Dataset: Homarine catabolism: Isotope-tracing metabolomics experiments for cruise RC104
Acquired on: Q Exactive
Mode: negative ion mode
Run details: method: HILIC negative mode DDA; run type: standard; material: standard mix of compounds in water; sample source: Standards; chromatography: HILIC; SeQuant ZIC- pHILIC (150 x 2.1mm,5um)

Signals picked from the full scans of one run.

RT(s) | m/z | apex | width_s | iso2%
1071 | 61.1152 | 2.3e4 | 18 | -
1071 | 338.8957 | 2.0e4 | 32 | -
1071 | 224.9180 | 1.5e4 | 22 | -
1071 | 92.0322 | 1.4e4 | 26 | -
1071 | 76.9867 | 1.3e4 | 16 | -
1071 | 234.9323 | 1.3e4 | 13 | -
1071 | 193.9634 | 1.2e4 | 44 | -
1071 | 76.9967 | 1.1e4 | 9 | -
1073 | 84.0189 | 2.0e4 | 41 | -
1073 | 151.0502 | 1.7e4 | 19 | -
1073 | 141.0658 | 1.7e4 | 7 | -
1073 | 193.0724 | 1.6e4 | 16 | -
1073 | 212.9623 | 1.5e4 | 59 | -
1073 | 250.9536 | 1.2e4 | 7 | -
1075 | 61.0206 | 1.4e4 | 7 | -
1075 | 286.8882 | 1.3e4 | 9 | -
1075 | 165.0183 | 1.2e4 | 23 | -
1075 | 200.9530 | 1.1e4 | 28 | -
1077 | 245.9134 | 1.9e4 | 114 | -
1077 | 252.9425 | 1.6e4 | 15 | -
1077 | 63.9912 | 1.5e4 | 18 | -
1077 | 80.9155 | 1.2e4 | 19 | -
1078 | 61.0167 | 5.1e4 | 9 | -
1078 | 262.9012 | 1.4e4 | 22 | -
1078 | 286.9180 | 1.2e4 | 6 | -
1079 | 212.0173 | 3.1e4 | 30 | -
1079 | 332.9033 | 1.7e4 | 37 | -
1079 | 162.9591 | 1.2e4 | 18 | -
1080 | 156.0556 | 1.0e4 | 12 | -
1082 | 176.0820 | 1.5e4 | 10 | -
1082 | 240.9368 | 1.2e4 | 16 | -
1082 | 241.9228 | 1.1e4 | 9 | -
1082 | 200.0934 | 1.0e4 | 8 | -
1083 | 274.9215 | 2.0e4 | 27 | -
1083 | 252.9550 | 1.6e4 | 37 | -
1083 | 134.0460 | 1.4e4 | 19 | -
1083 | 241.8947 | 1.2e4 | 10 | -
1084 | 212.1309 | 3.4e4 | 48 | -
1084 | 228.9273 | 1.5e4 | 12 | -
1084 | 193.9635 | 1.4e4 | 37 | -
1084 | 256.9108 | 1.1e4 | 9 | -
1086 | 211.9121 | 2.0e4 | 14 | -
1086 | 228.0883 | 1.3e4 | 10 | -
1086 | 141.0657 | 1.2e4 | 9 | -
1087 | 157.1224 | 4.0e4 | 79 | -
1087 | 61.9980 | 3.0e4 | 30 | -
1087 | 270.9407 | 1.1e4 | 18 | -
1087 | 236.9140 | 1.1e4 | 10 | -
1088 | 91.0207 | 5.6e4 | 35 | -
1088 | 212.0257 | 1.6e4 | 33 | -
1088 | 205.0726 | 1.5e4 | 22 | -
1088 | 204.0882 | 1.2e4 | 10 | -
1088 | 117.0446 | 1.1e4 | 15 | -
1088 | 84.0271 | 1.0e4 | 6 | -
1089 | 123.0187 | 3.2e4 | 18 | -
1089 | 228.9395 | 1.6e4 | 18 | -
1089 | 135.0347 | 1.1e4 | 13 | -
1090 | 121.0282 | 3.4e4 | 13 | -
1090 | 276.9456 | 1.6e4 | 43 | -
1090 | 332.9032 | 1.6e4 | 9 | -
1090 | 114.9850 | 1.5e4 | 36 | -
1090 | 272.9171 | 1.4e4 | 23 | -
1092 | 258.9439 | 1.5e4 | 43 | -
1092 | 199.9564 | 1.3e4 | 6 | -
1092 | 316.9256 | 1.1e4 | 32 | -
1093 | 61.0360 | 3.3e4 | 39 | -
1093 | 212.1326 | 3.0e4 | 15 | -
1093 | 226.9511 | 1.6e4 | 36 | -
1093 | 250.9059 | 1.5e4 | 16 | -
1093 | 298.9031 | 1.4e4 | 50 | -
1093 | 212.3613 | 1.2e4 | 14 | -
1093 | 322.9182 | 1.1e4 | 32 | -
1093 | 221.1540 | 1.1e4 | 33 | -
1093 | 94.9976 | 1.1e4 | 7 | -
1094 | 184.0065 | 1.8e4 | 42 | -
1094 | 135.9815 | 1.5e4 | 70 | -
1094 | 122.0711 | 1.2e4 | 23 | -
1096 | 141.0002 | 5.6e4 | 13 | -
1096 | 284.2674 | 1.6e4 | 86 | -
1096 | 193.0723 | 1.5e4 | 15 | -
1096 | 211.0621 | 1.0e4 | 11 | -
1097 | 157.0104 | 1.1e4 | 5 | -
1098 | 212.8734 | 4.6e4 | 19 | -
1098 | 211.2793 | 4.5e4 | 26 | -
1098 | 212.1232 | 1.4e4 | 36 | -
1100 | 214.9331 | 4.6e4 | 119 | -
1100 | 134.9718 | 3.3e4 | 76 | -
1101 | 141.0003 | 6.0e4 | 16 | -
1101 | 246.9294 | 1.7e4 | 84 | -
1101 | 200.9566 | 1.4e4 | 31 | -
1101 | 273.9249 | 1.2e4 | 19 | -
1102 | 61.0017 | 1.8e4 | 53 | -
1102 | 240.9367 | 1.1e4 | 14 | -
1102 | 236.9140 | 1.1e4 | 9 | -
1103 | 121.0282 | 3.1e4 | 11 | -
1103 | 224.9181 | 1.1e4 | 10 | -
1105 | 292.9232 | 1.9e4 | 106 | -
1105 | 129.0294 | 1.1e4 | 40 | -
1107 | 194.9604 | 1.7e4 | 8 | -
1108 | 266.9440 | 1.4e4 | 99 | -
1110 | 253.9022 | 2.1e4 | 45 | -
1110 | 356.8938 | 1.0e4 | 9 | -
1111 | 188.9536 | 5.9e4 | 356 | -
1111 | 115.0048 | 1.1e4 | 33 | -
1111 | 172.0508 | 1.1e4 | 8 | -
1112 | 211.0620 | 1.3e4 | 20 | -
1112 | 96.9836 | 1.2e4 | 14 | -
1112 | 199.9375 | 1.2e4 | 14 | -
1112 | 92.9742 | 1.0e4 | 42 | -
1114 | 121.0282 | 3.6e4 | 30 | -
1114 | 160.9638 | 1.8e4 | 70 | -
1114 | 166.9564 | 1.4e4 | 40 | -
1114 | 99.0074 | 1.4e4 | 37 | -
1114 | 157.0104 | 1.1e4 | 26 | -
1114 | 112.9979 | 1.1e4 | 21 | -
1115 | 265.9097 | 1.2e4 | 15 | -
1115 | 257.9470 | 1.2e4 | 32 | -
1115 | 227.2010 | 1.1e4 | 14 | -
1116 | 150.9583 | 3.5e4 | 31 | -
1116 | 252.9550 | 1.3e4 | 11 | -
1116 | 286.9184 | 1.1e4 | 16 | -
1117 | 212.2370 | 3.4e4 | 18 | -
1117 | 88.0027 | 1.2e4 | 34 | -
1117 | 250.9661 | 1.1e4 | 10 | -
1118 | 141.0003 | 6.3e4 | 34 | -
1118 | 211.9118 | 2.0e4 | 13 | -
1118 | 169.0510 | 1.8e4 | 46 | -
1118 | 97.0030 | 1.3e4 | 27 | -
1118 | 256.9107 | 1.2e4 | 15 | -
1118 | 182.9547 | 1.2e4 | 14 | -
1118 | 241.0838 | 1.2e4 | 33 | -
1120 | 144.0556 | 5.0e4 | 64 | -
1120 | 158.0350 | 1.6e4 | 29 | -
1120 | 199.9564 | 1.2e4 | 16 | -
1120 | 114.0547 | 1.0e4 | 16 | -
1121 | 234.9323 | 1.4e4 | 18 | -
1121 | 135.9816 | 1.1e4 | 41 | -
1123 | 167.0565 | 1.3e4 | 46 | -
1123 | 94.9857 | 1.1e4 | 29 | -
1123 | 121.0032 | 1.1e4 | 17 | -
1124 | 228.9397 | 1.0e4 | 17 | -
1125 | 157.1223 | 3.9e4 | 104 | -
1125 | 212.0173 | 3.6e4 | 43 | -
1125 | 211.2803 | 3.6e4 | 18 | -
1125 | 226.0727 | 1.5e4 | 42 | -
1125 | 224.9181 | 1.3e4 | 15 | -
1125 | 99.0550 | 1.1e4 | 34 | -
1125 | 221.1540 | 1.0e4 | 13 | -
1128 | 116.0242 | 6.2e4 | 24 | -
1128 | 160.0506 | 6.1e4 | 41 | -
1128 | 111.0187 | 5.8e4 | 30 | -
1128 | 146.0349 | 5.0e4 | 38 | -
1128 | 104.0241 | 3.9e4 | 6 | -
1128 | 158.0462 | 3.6e4 | 16 | -
1128 | 191.0567 | 3.4e4 | 24 | -
1128 | 190.0726 | 3.3e4 | 61 | -
1128 | 160.0618 | 3.3e4 | 9 | -
1128 | 117.0194 | 3.1e4 | 8 | -
1128 | 98.0346 | 3.1e4 | 37 | -
1128 | 210.0778 | 3.1e4 | 13 | -
1128 | 200.0570 | 2.4e4 | 18 | -
1128 | 149.0346 | 2.2e4 | 20 | -
1128 | 230.1042 | 2.1e4 | 46 | -
1128 | 125.0708 | 2.0e4 | 18 | -
1128 | 177.0409 | 2.0e4 | 22 | -
1128 | 61.0259 | 1.9e4 | 12 | -
1128 | 153.0296 | 1.9e4 | 16 | -
1128 | 115.0289 | 1.8e4 | 33 | -
1128 | 237.0890 | 1.8e4 | 10 | -
1128 | 196.0622 | 1.7e4 | 30 | -
1128 | 155.0353 | 1.6e4 | 12 | -
1128 | 128.0341 | 1.6e4 | 29 | -
1128 | 123.0300 | 1.5e4 | 46 | -
1128 | 156.0404 | 1.4e4 | 11 | -
1128 | 190.0614 | 1.4e4 | 45 | -
1128 | 160.9484 | 1.2e4 | 27 | -
1128 | 107.0602 | 1.2e4 | 27 | -
1128 | 163.0503 | 1.1e4 | 13 | -
1128 | 122.0235 | 1.1e4 | 16 | -
1128 | 206.0679 | 1.0e4 | 10 | -
1129 | 145.0971 | 6.8e4 | 25 | -
1129 | 164.0456 | 5.1e4 | 16 | -
1129 | 120.0191 | 4.0e4 | 40 | -
1129 | 179.0566 | 2.8e4 | 17 | -
1129 | 255.0997 | 1.8e4 | 61 | -
1129 | 203.0569 | 1.8e4 | 67 | -
1129 | 137.0709 | 1.8e4 | 56 | -
1129 | 149.0539 | 1.7e4 | 26 | -
1129 | 199.0620 | 1.5e4 | 25 | -
1129 | 61.0364 | 1.5e4 | 6 | -
1129 | 211.0665 | 1.3e4 | 25 | -
1129 | 110.0711 | 1.2e4 | 9 | -
1129 | 220.0834 | 1.2e4 | 13 | -
1129 | 139.0614 | 1.2e4 | 8 | -
1129 | 330.9997 | 1.1e4 | 17 | -
1129 | 270.0655 | 1.0e4 | 13 | -
1131 | 165.0184 | 1.4e4 | 6 | -
1131 | 112.9980 | 1.4e4 | 69 | -
1131 | 254.9126 | 1.3e4 | 8 | -
1131 | 157.0109 | 1.2e4 | 16 | -
